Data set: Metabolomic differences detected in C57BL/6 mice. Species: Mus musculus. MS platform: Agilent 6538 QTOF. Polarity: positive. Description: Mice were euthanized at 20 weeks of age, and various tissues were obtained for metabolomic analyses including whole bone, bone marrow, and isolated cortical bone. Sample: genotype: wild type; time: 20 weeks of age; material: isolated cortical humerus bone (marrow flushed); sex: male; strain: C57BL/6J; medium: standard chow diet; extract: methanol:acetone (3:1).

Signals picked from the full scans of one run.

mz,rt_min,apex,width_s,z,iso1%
312.630,6.93,7.4e3,10,-,-
648.273,6.93,7.4e3,8,1,47
383.161,6.93,5.9e3,11,1,29
652.281,6.93,5.0e3,8,-,-
295.655,6.93,4.9e3,11,-,-
675.290,6.93,4.6e3,7,-,-
663.252,6.93,4.2e3,8,-,-
1159.650,6.93,3.9e3,5,-,-
597.294,6.93,3.5e3,4,-,-
716.180,6.93,3.3e3,11,-,-
588.310,6.93,3.2e3,5,-,-
1137.666,6.93,3.1e3,5,-,-
642.256,6.93,3.1e3,7,-,-
690.239,6.93,2.5e3,8,-,-
108.910,6.93,1.9e3,67,-,-
706.229,6.93,1.8e3,10,-,-
259.108,6.93,1.5e3,23,-,-
310.628,6.93,1.4e3,7,-,-
665.260,6.93,1.3e3,15,-,-
135.114,6.93,1.2e3,10,-,-
1113.669,6.95,6.7e3,5,1,59
612.312,6.95,6.7e3,7,-,-
1111.657,6.95,5.4e3,7,1,55
1091.687,6.95,5.3e3,7,-,-
410.551,6.95,4.2e3,7,3,56
573.807,6.95,4.0e3,7,-,-
584.293,6.95,3.8e3,5,-,-
1133.641,6.95,3.6e3,5,1,79
1089.675,6.95,3.5e3,7,1,46
628.284,6.95,2.7e3,12,-,-
620.255,6.95,2.3e3,5,-,-
367.190,6.95,2.1e3,11,-,-
294.102,6.95,1.7e3,7,-,-
119.082,6.95,1.5e3,8,-,-
297.158,6.95,1.3e3,19,-,-
562.318,6.97,6.7e3,7,-,-
291.644,6.97,6.4e3,8,2,35
560.300,6.97,5.4e3,10,-,-
289.646,6.97,5.2e3,7,-,-
614.259,6.97,4.6e3,7,-,-
561.305,6.97,4.3e3,7,-,-
299.627,6.97,3.8e3,5,-,-
305.148,6.97,3.6e3,27,-,-
267.261,6.97,3.5e3,7,1,28
1087.652,6.97,3.2e3,8,1,54
616.260,6.97,2.9e3,7,-,-
156.513,6.97,2.7e3,16,-,-
178.916,6.97,2.5e3,14,-,-
1109.640,6.97,2.3e3,7,1,75
193.996,6.97,2.2e3,18,-,-
634.226,6.97,2.1e3,10,-,-
258.107,6.97,1.7e3,14,-,-
186.100,6.97,1.6e3,8,-,-
107.081,6.97,1.3e3,14,-,-
1063.659,6.99,4.5e3,10,1,53
598.263,6.99,4.4e3,8,-,-
559.288,6.99,4.4e3,10,-,-
1041.672,6.99,4.0e3,7,1,57
1085.638,6.99,3.8e3,8,1,75
255.999,6.99,3.6e3,11,-,-
280.073,6.99,3.6e3,15,-,-
600.264,6.99,3.3e3,11,1,44
308.096,6.99,3.2e3,10,-,-
263.234,6.99,2.2e3,10,-,-
265.246,6.99,1.8e3,5,-,-
1037.642,7.02,8.8e3,4,1,58
237.987,7.02,8.8e3,12,1,16
111.510,7.02,8.2e3,11,-,-
576.267,7.02,7.1e3,7,-,-
611.314,7.02,6.7e3,12,2,46
558.285,7.02,6.5e3,8,-,-
1039.657,7.02,5.7e3,7,1,50
140.540,7.02,5.2e3,12,-,-
313.029,7.02,5.1e3,14,-,-
252.954,7.02,4.5e3,12,-,-
528.310,7.02,4.2e3,5,-,-
282.014,7.02,4.1e3,15,-,-
578.273,7.02,3.8e3,7,-,-
109.099,7.02,3.8e3,10,-,-
296.050,7.02,3.8e3,10,-,-
524.791,7.02,3.3e3,5,-,-
1017.671,7.02,2.9e3,5,-,-
335.159,7.02,2.9e3,12,-,-
1061.639,7.02,2.1e3,5,-,-
182.958,7.02,2.0e3,41,-,-
125.964,7.02,2.0e3,7,-,-
139.523,7.02,2.0e3,14,-,-
599.259,7.02,1.9e3,12,-,-
245.095,7.02,1.4e3,16,-,-
478.320,7.04,9.1e3,7,-,-
316.021,7.04,7.2e3,8,-,-
588.225,7.04,5.8e3,7,-,-
128.960,7.04,5.1e3,76,-,-
603.292,7.04,4.7e3,11,-,-
459.241,7.04,4.7e3,8,-,-
266.630,7.04,4.6e3,10,2,40
715.427,7.04,4.2e3,7,-,-
258.638,7.04,3.5e3,7,-,-
317.606,7.04,3.5e3,8,-,-
310.028,7.04,3.5e3,11,-,-
527.807,7.04,3.4e3,5,-,-
259.652,7.04,3.1e3,7,-,-
162.943,7.04,2.7e3,15,-,-
311.162,7.04,2.4e3,8,-,-
315.026,7.04,2.3e3,11,-,-
309.618,7.04,2.1e3,11,-,-
152.901,7.04,1.7e3,19,-,-
654.290,7.04,1.5e3,14,-,-
295.188,7.06,3.0e3,14,-,-
149.030,7.06,2.4e3,8,-,-
620.307,7.06,2.0e3,7,-,-
313.590,7.06,2.0e3,10,-,-
254.866,7.06,1.4e3,23,-,-
417.216,7.09,4.1e3,7,-,-
176.113,7.09,3.7e3,23,-,-
274.669,7.09,2.4e3,5,-,-
606.303,7.09,2.3e3,10,-,-
117.957,7.09,1.9e3,49,-,-
530.351,7.11,8.4e3,7,1,33
146.064,7.11,8.1e3,23,-,-
175.118,7.11,7.2e3,38,-,-
102.951,7.11,6.6e3,112,-,-
273.661,7.11,5.6e3,7,-,-
490.283,7.11,5.3e3,10,-,-
133.036,7.11,3.8e3,26,-,-
532.363,7.11,3.7e3,5,-,-
492.302,7.11,3.5e3,7,-,-
584.327,7.11,2.6e3,14,-,-
151.126,7.11,1.2e3,15,-,-
135.102,7.11,1.2e3,10,-,-
425.224,7.13,6.0e3,5,-,-
634.331,7.13,5.8e3,8,2,56
623.864,7.13,5.0e3,8,2,74
288.014,7.13,4.1e3,25,-,-
574.315,7.13,2.5e3,7,-,-
582.311,7.13,2.4e3,7,-,-
116.970,7.13,2.3e3,27,-,-
139.984,7.13,1.8e3,37,-,-
292.012,7.13,1.4e3,14,-,-
236.076,7.15,5.8e3,29,-,-
528.334,7.15,2.3e3,5,-,-
290.013,7.15,2.2e3,23,-,-
583.310,7.15,1.6e3,14,-,-
560.324,7.15,1.3e3,7,-,-
633.333,7.18,6.7e3,11,2,65
147.087,7.18,6.0e3,339,-,-
268.638,7.18,4.8e3,4,-,-
117.953,7.18,2.1e3,10,-,-
160.947,7.18,1.8e3,10,-,-
641.314,7.18,1.4e3,12,2,74
244.023,7.20,1.4e3,15,-,-
151.121,7.20,1.4e3,12,-,-
155.132,7.22,1.8e3,14,-,-
139.117,7.27,4.5e3,19,-,-
232.886,7.27,2.2e3,104,-,-
141.134,7.27,1.8e3,8,-,-
130.998,7.27,1.4e3,19,-,-
220.854,7.29,3.2e3,8,-,-
222.854,7.31,2.2e3,52,-,-
161.101,7.31,1.8e3,72,-,-
243.893,7.31,1.7e3,38,-,-
245.095,7.31,1.6e3,29,-,-
196.855,7.31,1.5e3,40,-,-
453.164,7.31,1.5e3,18,-,-
663.333,7.31,1.4e3,11,-,-
439.900,7.33,7.4e3,8,3,50
655.340,7.33,7.2e3,11,2,42
645.875,7.33,4.7e3,8,2,57
655.839,7.33,2.5e3,23,1,67
308.175,7.33,2.2e3,7,-,-
299.061,7.33,1.8e3,30,-,-
210.825,7.33,1.6e3,29,-,-
615.345,7.36,2.2e3,8,-,-
132.928,7.36,2.2e3,45,-,-
107.070,7.36,1.6e3,129,-,-
349.176,7.36,1.5e3,46,-,-
206.885,7.36,1.5e3,12,-,-
661.328,7.36,1.3e3,14,-,-
231.900,7.38,3.0e3,16,-,-
121.964,7.38,1.9e3,34,-,-
164.871,7.38,1.5e3,8,-,-
195.875,7.38,1.4e3,34,-,-
633.324,7.40,2.1e3,11,-,-
133.032,7.43,3.7e3,12,-,-
220.854,7.43,3.4e3,60,-,-
197.886,7.43,2.3e3,11,-,-
172.130,7.43,1.8e3,12,-,-
236.830,7.43,1.6e3,33,-,-
142.974,7.45,4.1e3,26,-,-
185.058,7.45,2.2e3,4,-,-
194.854,7.45,2.2e3,27,-,-
150.933,7.45,1.6e3,49,-,-
126.101,7.47,2.4e3,16,-,-
141.953,7.49,6.9e3,86,-,-
143.991,7.49,4.6e3,14,-,-
677.352,7.49,4.4e3,12,2,85
295.147,7.49,1.7e3,12,-,-
670.365,7.52,9.0e3,8,2,65
454.572,7.52,7.3e3,5,3,73
667.891,7.52,2.4e3,8,-,-
